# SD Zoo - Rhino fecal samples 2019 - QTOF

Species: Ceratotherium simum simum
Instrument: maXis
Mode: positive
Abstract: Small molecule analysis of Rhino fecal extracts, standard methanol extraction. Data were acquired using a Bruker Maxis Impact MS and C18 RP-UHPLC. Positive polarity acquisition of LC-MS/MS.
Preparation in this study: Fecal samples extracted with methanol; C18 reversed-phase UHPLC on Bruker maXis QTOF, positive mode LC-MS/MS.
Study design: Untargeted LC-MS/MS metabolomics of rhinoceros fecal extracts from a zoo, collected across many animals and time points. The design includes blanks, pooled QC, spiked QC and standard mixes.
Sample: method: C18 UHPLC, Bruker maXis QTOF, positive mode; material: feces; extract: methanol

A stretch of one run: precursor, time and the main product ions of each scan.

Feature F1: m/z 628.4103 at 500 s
# W below 5%
121.1010; 133.0854; 139.0758; 181.0841; 195.1078; 197.0761; 209.0783; 221.1202; 235.0912; 235.1301; 237.1089; 255.1203; 279.1578; 295.1519; 311.1464; 325.1617; 385.1853; 505.3347; 625.3898; 626.3784
# M 5-20%
117.0891
# S above 20% of base peak
628.4103

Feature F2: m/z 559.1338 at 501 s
# W below 5%
223.0960; 237.1136; 255.1296; 309.1752; 347.2622; 351.1901; 557.2483
# M 5-20%
123.0421; 137.0601; 181.0866; 197.0751; 271.1129; 283.1217; 295.1495; 301.2191; 313.1570; 556.2788; 557.3904
# S above 20% of base peak
559.1344

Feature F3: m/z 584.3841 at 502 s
# W below 5%
89.0583; 124.0799; 157.1215; 177.1094; 179.1043; 181.0840; 193.0841; 197.0803; 209.0752; 223.0905; 237.1102; 251.0934; 295.1539; 311.1470; 325.1628; 411.2309; 551.2524; 581.2849; 581.3697; 582.2584; 582.3821
# S above 20% of base peak
584.3846

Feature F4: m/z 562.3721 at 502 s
# W below 5%
111.0726; 123.0406; 133.0863; 166.0891; 197.0821; 209.0761; 211.0894; 235.1373; 267.1187; 282.2844; 471.3309; 559.2668; 559.4318; 560.1316; 560.2730; 560.3720
# M 5-20%
559.1305
# S above 20% of base peak
562.3707

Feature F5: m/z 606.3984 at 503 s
# W below 5%
123.0817; 177.0915; 195.0973; 216.9226; 237.1508; 279.1237; 319.2226; 329.1468; 333.2072; 337.1987; 604.4399
# M 5-20%
181.0793; 197.0777; 237.1104
# S above 20% of base peak
606.3958

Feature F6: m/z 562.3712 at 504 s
# W below 5%
89.0593; 123.0417; 165.0901; 177.1133; 181.0835; 197.0802; 237.1096; 282.2798; 310.3127; 331.1570; 559.2712; 559.3918; 559.4305; 559.5287; 560.1265; 560.2726; 560.3893; 560.4422
# M 5-20%
559.1396
# S above 20% of base peak
562.3713

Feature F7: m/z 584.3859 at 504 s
# W below 5%
123.0398; 133.0835; 211.0935; 249.1204; 325.1620; 381.1748
# M 5-20%
137.0590; 179.0694; 179.1075; 181.0857; 193.0846; 197.0809; 209.0787; 235.0965; 251.1256; 295.1485; 549.2631; 581.2802; 582.2813
# S above 20% of base peak
584.3824

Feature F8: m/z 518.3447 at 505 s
# W below 5%
80.9492; 123.0820; 137.0543; 195.1045; 197.0783; 251.1214; 254.1143; 357.1538; 515.3902
# M 5-20%
237.1087; 516.3474
# S above 20% of base peak
518.3439

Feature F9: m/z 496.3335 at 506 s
# W below 5%
124.0802; 141.0924; 163.0802; 177.0904; 193.0827; 211.0957; 223.0941; 249.1078; 251.0918; 277.1437; 289.1424; 319.1829; 441.2137
# M 5-20%
123.0392; 181.0839; 209.0760; 237.1122; 253.1039; 293.1701; 493.2386; 494.5654
# S above 20% of base peak
496.3313

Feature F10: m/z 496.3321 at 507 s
# M 5-20%
123.0390; 137.0955; 151.0742; 163.0740; 165.0876; 167.1051; 177.0905; 179.1068; 181.0848; 193.0823; 195.0981; 205.0858; 209.1198; 249.1111; 253.1037; 265.1031; 283.1147; 309.1664; 364.1813; 493.2364
# S above 20% of base peak
237.1095; 496.3305

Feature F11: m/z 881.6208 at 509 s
# W below 5%
123.0424; 137.0548; 409.2336
# S above 20% of base peak
881.6218

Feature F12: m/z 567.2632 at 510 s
# W below 5%
325.1604
# M 5-20%
137.0608; 209.0772; 237.1152; 263.1276; 282.2820; 295.1535; 310.3174; 327.3327; 423.2440; 454.2397; 455.2464; 479.2788; 494.2243; 495.2802; 506.2686; 524.2808; 539.2616
# S above 20% of base peak
505.2569; 523.2724; 565.2429; 567.2629

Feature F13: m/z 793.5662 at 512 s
# W below 5%
123.0398; 137.0545; 197.0768; 209.0777; 237.1084; 251.1262; 399.2033
# S above 20% of base peak
793.5667

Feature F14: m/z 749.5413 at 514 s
# W below 5%
137.0565; 237.1103; 311.1432; 317.1578; 339.1423; 357.1525; 747.4277
# S above 20% of base peak
749.5402

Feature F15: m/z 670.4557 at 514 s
# W below 5%
141.0890; 181.0826; 221.1122; 269.1347; 279.1625; 283.1112; 311.1436; 323.1416; 325.1586; 335.1782; 357.1444; 363.1838; 365.1991; 369.1872; 397.1878
# M 5-20%
163.0713
# S above 20% of base peak
670.4590

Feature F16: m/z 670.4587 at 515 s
# W below 5%
137.0577; 193.0846; 195.1039; 197.0798; 209.0863; 238.1132; 242.8466; 291.1629; 295.1529; 309.1758; 311.1414; 323.1491; 339.1400; 391.2161; 411.2221; 423.2447; 453.3102
# M 5-20%
237.1097
# S above 20% of base peak
670.4591

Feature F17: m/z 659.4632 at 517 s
# S above 20% of base peak
117.0892; 123.0412; 137.0546; 211.0957; 237.1131; 239.1229; 251.1310; 281.1357; 285.1343; 295.1863; 313.1646; 323.1484; 341.1554; 385.1841; 427.2347; 563.3834; 656.4421; 657.4339

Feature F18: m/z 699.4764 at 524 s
# W below 5%
151.0775; 181.0787; 195.0991; 197.0789; 207.1049; 209.0805; 237.1080; 255.1205; 283.1223; 295.1580; 411.2058
# M 5-20%
123.0417; 137.0555
# S above 20% of base peak
699.4768

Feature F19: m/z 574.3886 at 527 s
# W below 5%
137.0567; 183.0611; 198.8635; 209.1138; 221.0931; 223.0924; 235.0901; 235.1322; 237.1103; 251.1273; 267.1187; 279.1154; 323.1415; 571.2847
# M 5-20%
123.0404; 123.0813; 179.1075; 181.0854; 193.0847
# S above 20% of base peak
574.3893

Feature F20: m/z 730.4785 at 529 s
# M 5-20%
123.0396; 133.0876; 137.0559; 209.0816; 211.0991; 237.1126; 309.1779; 369.1904; 699.4711; 727.4730; 727.9963; 728.4727; 728.5133
# S above 20% of base peak
730.4796

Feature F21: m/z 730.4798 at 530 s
# W below 5%
133.0846; 137.0546; 138.0649; 195.1015; 237.1101; 239.1174; 250.0961; 267.1172; 311.1136; 329.1569; 383.2031; 443.1849; 698.9626; 699.4971
# M 5-20%
123.0394; 197.0773; 369.1917; 727.4685; 727.9745; 728.4896
# S above 20% of base peak
730.4833

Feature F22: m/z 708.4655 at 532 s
# W below 5%
123.0802; 137.0617; 181.0839; 193.1213; 195.0976; 209.0792; 223.0919; 235.0954; 237.1075; 251.1280; 295.1515; 311.1479; 323.1458; 329.1578; 385.1847; 706.3600
# M 5-20%
123.0403; 351.1779; 705.4632; 705.9705; 706.4689
# S above 20% of base peak
708.4666

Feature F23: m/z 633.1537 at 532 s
# W below 5%
123.0369; 181.0844; 193.0841; 194.0809; 195.1037; 197.0785; 209.0782; 211.0918; 224.0716; 239.1308; 251.1233; 253.1023; 255.1223; 309.1702; 329.1592; 353.1579; 357.0658; 361.0304; 385.1887; 631.4534
# M 5-20%
237.1070
# S above 20% of base peak
633.1527

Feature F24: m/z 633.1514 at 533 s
# W below 5%
123.0395; 195.1010; 197.0777; 223.0638; 225.0642; 237.1079; 242.8441; 269.1357; 271.1128; 301.0625; 323.1476; 325.1682; 327.1433; 355.0714; 356.0725; 361.0310; 373.0940; 630.4092; 631.3329
# M 5-20%
329.1620; 357.0663
# S above 20% of base peak
633.1519

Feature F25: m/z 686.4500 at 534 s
# W below 5%
123.0415; 137.0540; 181.0824; 197.0791; 209.0757; 211.0974; 253.1048; 295.1593; 309.1681; 311.1493; 325.1660; 339.1396; 341.1557; 353.1833; 369.1956; 385.1809; 427.1919
# M 5-20%
237.1071; 683.4431; 683.9623; 684.4590
# S above 20% of base peak
686.4513

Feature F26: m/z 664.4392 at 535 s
# W below 5%
137.0517; 181.0846; 184.8874; 193.0817; 197.0773; 209.0755; 223.0943; 237.1136; 255.1293; 267.1194; 295.1548; 323.1392; 327.1366; 329.1555; 345.1532; 351.1754; 489.3919; 661.9235; 662.3530; 662.4330
# M 5-20%
661.4382
# S above 20% of base peak
664.4382

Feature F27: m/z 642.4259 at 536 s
# W below 5%
137.0543; 144.0728; 181.0815; 195.0983; 211.0940; 225.0727; 237.1101; 251.1249; 269.1341; 283.1136; 295.1517; 307.1514; 311.1495; 323.1482; 325.1586; 329.1614; 333.2021; 369.1901; 639.3006; 639.4146
# M 5-20%
123.0412
# S above 20% of base peak
642.4251

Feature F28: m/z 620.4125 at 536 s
# W below 5%
123.0384; 184.8887; 245.9344; 269.9372; 290.9258; 329.9604; 353.9528; 391.9734; 416.9613; 478.9930; 541.0078
# M 5-20%
331.9565; 351.9586; 393.9717; 413.9748; 415.9706; 455.9896; 475.9955
# S above 20% of base peak
477.9893; 540.0081; 558.0172; 620.4117

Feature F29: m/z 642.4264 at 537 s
# W below 5%
133.0836; 137.0606; 179.0646; 197.0765; 209.0818; 237.1096; 242.8478; 251.1243; 255.1163; 307.1549; 323.1390; 325.1315; 341.1592; 351.1786; 369.1895; 397.1925; 639.3785; 640.3547; 640.4306
# M 5-20%
123.0412; 295.1538
# S above 20% of base peak
642.4258

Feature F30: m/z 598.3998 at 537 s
# W below 5%
89.0593; 123.0414; 133.0860; 137.0577; 181.0845; 184.8870; 193.0837; 195.0974; 209.0802; 223.0960; 225.1171; 235.1340; 237.1085; 251.1287; 267.1272; 295.1504; 307.1507; 325.1635; 351.1805; 595.3157; 595.3849
# S above 20% of base peak
598.3988

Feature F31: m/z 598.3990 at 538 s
# W below 5%
123.0420; 133.0853; 137.0563; 177.0881; 179.0688; 181.0824; 195.0960; 197.0764; 209.0807; 223.0950; 237.1089; 267.1197; 293.1386; 295.1458; 296.1629; 307.1533; 309.1668; 311.1502; 325.1646; 349.2003; 595.7262
# S above 20% of base peak
598.3999

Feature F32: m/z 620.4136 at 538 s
# W below 5%
223.0945; 391.9766
# M 5-20%
181.0832; 289.9438; 311.9463; 329.9631; 331.9541; 351.9649; 353.9558; 373.9658; 413.9806; 457.9831; 478.9850; 541.0108
# S above 20% of base peak
393.9689; 415.9758; 455.9902; 475.9948; 477.9907; 540.0077; 558.0208; 620.4119

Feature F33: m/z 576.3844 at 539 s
# W below 5%
123.0421; 137.0558; 169.0471; 177.1123; 179.0663; 181.0841; 195.0983; 197.0787; 235.0897; 235.1306; 237.1063; 238.1126; 255.1202; 271.1165; 295.1495; 309.1691; 329.1638; 409.2185; 502.2860; 537.3066; 574.2905
# S above 20% of base peak
576.3865

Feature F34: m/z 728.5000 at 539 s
# W below 5%
123.0422; 137.0583; 164.0795; 197.0807; 209.0794; 210.0802; 223.0922; 235.1320; 251.0890; 265.1070; 267.1258; 277.1387; 341.1544; 367.1767; 369.1903; 383.2013; 425.2116; 441.2191; 503.2073; 726.4191
# M 5-20%
237.1083
# S above 20% of base peak
728.4985

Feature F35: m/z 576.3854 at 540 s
# W below 5%
123.0409; 177.1120; 181.0864; 197.0739; 207.0978; 209.0775; 235.0954; 237.1121; 239.1206; 253.1049; 267.1232; 271.1145; 277.1446; 295.1510; 329.1526; 573.4016; 574.4048
# S above 20% of base peak
576.3860

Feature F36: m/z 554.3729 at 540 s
# W below 5%
123.0419; 133.0876; 137.0518; 163.0751; 181.0869; 195.0963; 211.0953; 235.1299; 237.1089; 249.1140; 251.1252; 267.1201; 295.1223; 295.1525; 307.1577; 309.1736; 311.1500; 337.1623; 551.3621; 552.3295
# M 5-20%
551.6295
# S above 20% of base peak
554.3730

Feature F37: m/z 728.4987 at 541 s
# W below 5%
123.0406; 163.0716; 191.0684; 193.0838; 195.1025; 197.0793; 261.1458; 267.1191; 281.1402; 295.1526; 425.2156; 698.4718; 726.7664
# M 5-20%
137.0566; 177.0951; 237.1122; 255.1213; 311.1421; 352.1827; 369.1899
# S above 20% of base peak
728.4977

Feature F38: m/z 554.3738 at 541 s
# W below 5%
123.0404; 179.0692; 181.0816; 184.8853; 195.0982; 197.0795; 209.0773; 221.1132; 253.1043; 283.1208; 311.1418; 323.1580; 327.1388; 367.1791; 551.2626
# M 5-20%
137.0593; 237.1092; 251.1240; 293.1355; 295.1534; 551.6351
# S above 20% of base peak
554.3726

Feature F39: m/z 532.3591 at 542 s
# W below 5%
123.0441; 137.0579; 181.0852; 185.8887; 193.0860; 209.0793; 251.1235; 267.1157; 285.1318; 309.1672; 329.1643; 375.1402; 437.1973; 475.3365; 529.3976; 530.4238
# M 5-20%
197.0802
# S above 20% of base peak
532.3586

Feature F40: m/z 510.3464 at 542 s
# W below 5%
137.0509; 209.0751; 267.1210; 297.1251; 309.1577; 507.2621
# M 5-20%
123.0402; 165.0838; 175.1121; 179.0694; 181.0825; 195.0995; 235.1294; 237.1098; 249.1138; 293.1718; 391.2184; 507.2899
# S above 20% of base peak
510.3447

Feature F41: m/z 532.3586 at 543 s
# W below 5%
179.1056; 193.0802; 209.0768; 210.0808; 235.1317; 267.1257; 293.1807; 529.2880
# M 5-20%
123.0426; 137.0566; 179.0683; 181.0811; 197.0780; 237.1078; 251.1195; 529.4282
# S above 20% of base peak
532.3604

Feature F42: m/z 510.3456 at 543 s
# W below 5%
181.0822; 191.0730; 235.1269; 265.1206; 279.1189; 439.2238; 507.3243; 508.3113
# M 5-20%
123.0399; 209.0782; 237.1082; 251.1240; 267.1235; 277.1373; 337.1999; 507.2544
# S above 20% of base peak
510.3481

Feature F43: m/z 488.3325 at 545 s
# M 5-20%
123.0415; 123.0810; 165.0478; 184.8862; 195.0988; 209.0789; 209.1177; 210.0863; 265.1028; 283.1130; 485.2597; 486.3301
# S above 20% of base peak
488.3321

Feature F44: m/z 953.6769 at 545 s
# W below 5%
159.0401; 237.1085; 283.1220
# M 5-20%
181.0850
# S above 20% of base peak
953.6788

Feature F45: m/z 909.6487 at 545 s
# W below 5%
80.9473; 181.0878; 341.1528
# S above 20% of base peak
909.6522

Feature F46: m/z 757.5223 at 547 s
# W below 5%
123.0413; 123.0800; 176.1117; 197.0781; 209.0827; 223.0967; 237.1091; 239.0894; 251.1276; 253.1093; 267.1239; 269.1322; 295.1496; 323.1431; 367.1704; 369.1911; 385.1886; 397.1847; 427.2229; 754.4036
# M 5-20%
137.0573
# S above 20% of base peak
757.5209

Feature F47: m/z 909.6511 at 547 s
# W below 5%
193.0869; 197.0818; 237.1117; 409.2129; 509.2379
# S above 20% of base peak
909.6519

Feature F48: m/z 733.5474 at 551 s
# W below 5%
123.0416; 193.0865; 195.1005; 211.0928; 221.1181; 225.0738; 225.1080; 242.8459; 255.1169; 271.1093; 311.1475; 399.2028; 409.2193; 731.4813; 731.5368
# S above 20% of base peak
733.5468

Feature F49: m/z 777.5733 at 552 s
# W below 5%
179.1058; 223.0937; 242.8429; 253.1444; 317.8961; 363.1712; 394.2606; 415.1953
# M 5-20%
123.0407; 139.0730; 181.0808; 197.0791; 209.0789; 211.0940; 237.1124; 253.1045; 295.1526; 311.1457; 385.1889; 437.2063; 775.4966
# S above 20% of base peak
777.5728

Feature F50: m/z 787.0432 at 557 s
# W below 5%
117.0900; 123.0418; 124.0889; 137.0576; 223.0993; 225.1140; 237.1078; 271.1255; 293.1412; 295.1522; 319.1133; 323.1515; 369.1901; 397.1833; 399.1980; 410.2243; 411.1916; 425.2173; 785.5282
# M 5-20%
197.0778; 253.0999
# S above 20% of base peak
787.0432

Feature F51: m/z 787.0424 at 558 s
# W below 5%
123.0423; 137.0564; 181.0837; 195.0975; 209.0763; 209.1182; 218.9776; 237.1083; 251.1268; 253.1412; 255.1182; 295.1528; 297.1375; 311.1476; 323.1557; 381.1875; 385.1817; 425.2113; 427.1881; 785.4439
# M 5-20%
785.5307
# S above 20% of base peak
787.0428

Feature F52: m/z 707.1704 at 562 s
# W below 5%
137.0551; 177.0869; 195.1008; 197.0797; 223.0625; 223.0987; 255.1169; 301.0600; 325.1637; 357.0666; 360.0397; 385.1828; 399.2016; 427.2319; 705.3710; 705.4468
# M 5-20%
123.0410; 181.0819; 237.1117; 356.0760; 367.1769
# S above 20% of base peak
707.1686

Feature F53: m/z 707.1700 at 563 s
# W below 5%
123.0411; 137.0591; 197.0792; 207.0408; 235.1307; 237.1062; 255.1211; 281.0570; 287.0070; 301.0648; 321.1727; 325.1609; 343.1741; 355.0630; 356.0740; 361.0176; 397.1868; 399.2024; 401.1795; 705.3455
# M 5-20%
357.0661
# S above 20% of base peak
707.1708

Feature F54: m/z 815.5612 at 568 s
# W below 5%
123.0427; 137.0583; 175.0314; 181.0831; 193.0811; 197.0765; 209.0786; 223.0915; 237.1086; 269.1361; 311.1422; 351.1755; 353.1878; 369.1967; 385.1721; 397.1830; 423.1932; 439.2300; 469.2941; 772.9682; 813.4280
# S above 20% of base peak
815.5621

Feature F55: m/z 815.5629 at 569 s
# W below 5%
117.0922; 123.0418; 137.0575; 177.0888; 181.0847; 195.0976; 209.0790; 211.0919; 223.0943; 267.1185; 277.1391; 283.1123; 321.1702; 325.1611; 329.1597; 339.1852; 385.1856; 397.1804; 425.2171; 587.5453; 813.5230
# S above 20% of base peak
815.5629

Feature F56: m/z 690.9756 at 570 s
# W below 5%
137.0576; 179.0659; 193.0819; 195.0992; 197.0773; 221.1166; 251.1234; 267.1222; 295.1512; 309.1682; 323.1463; 327.1393; 369.1862; 381.1875; 383.2043; 385.1854; 401.2227; 419.1891; 689.3828
# M 5-20%
123.0401; 271.1224
# S above 20% of base peak
690.9706

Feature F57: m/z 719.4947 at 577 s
# W below 5%
147.0023; 179.0667; 197.0786; 209.0773; 211.0911; 237.1076; 242.8486; 251.0876; 255.1191; 271.1176; 307.1544; 311.1462; 325.1690; 333.1683; 437.2239; 717.1326; 717.3599; 717.4589; 717.5203
# M 5-20%
123.0417; 716.8071
# S above 20% of base peak
719.4952

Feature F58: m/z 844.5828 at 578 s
# W below 5%
123.0397; 137.0559; 175.1319; 179.0700; 181.0852; 193.0860; 197.0794; 223.0928; 267.1212; 285.1297; 311.1510; 327.1828; 379.2059; 381.1579; 385.1847; 409.2171; 427.2230; 459.2142; 471.2200
# M 5-20%
237.1079; 295.1531
# S above 20% of base peak
844.5803

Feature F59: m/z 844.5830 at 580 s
# W below 5%
113.0577; 117.0907; 123.0415; 137.0573; 179.0646; 181.0837; 193.0832; 209.0787; 253.1037; 269.1367; 281.1364; 295.1512; 309.1301; 311.1363; 333.0982; 353.1578; 409.2181; 441.2058; 443.2237; 455.2238; 467.2881
# S above 20% of base peak
844.5806

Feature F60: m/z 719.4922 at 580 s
# W below 5%
137.0583; 193.0879; 195.0967; 209.0797; 211.0930; 223.0967; 255.1228; 295.1518; 311.1512; 319.1102; 323.1454; 325.1467; 343.1732; 381.1902; 391.1747; 403.1931; 421.2229; 717.1358; 717.5136
# M 5-20%
123.0404; 237.1090
# S above 20% of base peak
719.4929

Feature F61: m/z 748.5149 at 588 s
# W below 5%
137.0568; 181.0856; 191.0722; 195.0979; 223.0966; 237.1078; 255.1208; 293.1429; 295.1536; 305.1365; 311.1505; 329.1567; 369.1845; 385.1898; 411.1945; 457.2199; 547.2797; 727.9910
# M 5-20%
123.0406; 197.0773; 251.1229
# S above 20% of base peak
748.5140

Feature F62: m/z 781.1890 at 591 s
# W below 5%
123.0390; 137.0560; 181.0837; 193.0812; 209.0778; 211.0921; 271.1129; 295.1528; 329.1520; 341.1488; 356.0690; 357.0744; 373.0955; 385.1861; 395.2053; 437.2256; 778.0352; 778.5361
# M 5-20%
197.0797; 355.0742; 777.5357
# S above 20% of base peak
781.1898

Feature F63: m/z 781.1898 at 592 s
# W below 5%
149.0463; 211.0912; 271.1176; 281.1387; 321.1640
# M 5-20%
123.0414; 137.0552; 181.0862; 195.0998; 197.0754; 209.0793; 237.1122; 251.1323; 267.1199; 295.1537; 335.1894; 357.0674; 481.2334; 777.5319; 778.0356; 778.5374
# S above 20% of base peak
781.1907
